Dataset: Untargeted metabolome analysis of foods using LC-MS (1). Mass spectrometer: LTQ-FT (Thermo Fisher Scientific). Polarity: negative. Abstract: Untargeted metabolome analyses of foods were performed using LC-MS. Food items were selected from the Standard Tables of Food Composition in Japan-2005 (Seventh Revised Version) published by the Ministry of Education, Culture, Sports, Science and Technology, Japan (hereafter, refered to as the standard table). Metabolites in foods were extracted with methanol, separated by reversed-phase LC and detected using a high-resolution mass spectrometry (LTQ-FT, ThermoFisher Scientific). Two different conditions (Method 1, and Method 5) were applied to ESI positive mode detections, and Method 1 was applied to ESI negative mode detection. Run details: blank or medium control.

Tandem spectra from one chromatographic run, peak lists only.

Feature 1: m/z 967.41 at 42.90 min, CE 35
mz <- c(807.14, 906.04, 921.10, 929.59, 930.98, 933.09, 949.22, 952.70)
intensity <- c(40, 100, 31, 17, 14, 28, 41, 27)

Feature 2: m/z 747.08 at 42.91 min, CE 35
mz <- c(612.96, 660.78, 701.09, 702.12, 703.02, 715.63, 739.77)
intensity <- c(13, 29, 44, 84, 100, 21, 32)

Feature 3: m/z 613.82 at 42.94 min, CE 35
mz <- c(290.21, 292.97, 523.89, 566.89, 567.67, 569.25, 570.37, 587.11, 595.32, 596.28, 604.25)
intensity <- c(51, 16, 33, 100, 27, 11, 46, 19, 20, 40, 67)

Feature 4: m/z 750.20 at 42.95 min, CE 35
mz <- c(520.35, 576.82, 603.85, 605.00, 649.77, 676.37, 685.94, 692.94, 703.26, 722.69, 730.71, 731.38, 732.61, 734.71)
intensity <- c(15, 6, 46, 8, 38, 19, 34, 19, 45, 100, 19, 53, 25, 6)

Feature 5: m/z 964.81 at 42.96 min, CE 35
mz <- c(656.35, 903.64, 906.24, 918.67, 919.89, 933.52, 938.41, 941.55, 949.21)
intensity <- c(19, 39, 19, 20, 38, 26, 49, 100, 21)

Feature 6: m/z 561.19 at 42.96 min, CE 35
mz <- c(305.37, 354.84, 469.23, 470.87, 499.99, 504.68, 515.11, 516.77, 517.73, 531.65, 534.91, 537.87, 542.90, 545.63)
intensity <- c(15, 13, 10, 12, 17, 11, 100, 33, 14, 10, 60, 11, 59, 13)

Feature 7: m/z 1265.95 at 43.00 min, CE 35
mz <- c(1005.90, 1106.01, 1157.18)
intensity <- c(13, 100, 5)

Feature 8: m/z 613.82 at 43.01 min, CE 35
mz <- c(329.21, 441.06, 486.13, 537.81, 550.29, 569.71, 578.02, 582.30, 590.50, 593.84, 595.69, 605.20, 613.92)
intensity <- c(26, 48, 82, 20, 38, 59, 8, 79, 100, 14, 96, 16, 32)

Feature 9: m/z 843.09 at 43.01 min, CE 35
mz <- c(707.34, 781.83, 786.64, 788.63, 796.56, 824.98, 843.48)
intensity <- c(7, 14, 7, 13, 100, 49, 8)

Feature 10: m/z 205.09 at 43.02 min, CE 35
mz <- c(160.89, 187.08)
intensity <- c(4, 100)

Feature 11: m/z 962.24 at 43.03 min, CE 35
mz <- c(818.08, 844.24, 912.13, 914.88, 917.80, 921.51, 939.17)
intensity <- c(25, 13, 53, 68, 100, 41, 26)

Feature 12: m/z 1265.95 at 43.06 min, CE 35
mz <- c(1105.99, 1266.18)
intensity <- c(100, 12)
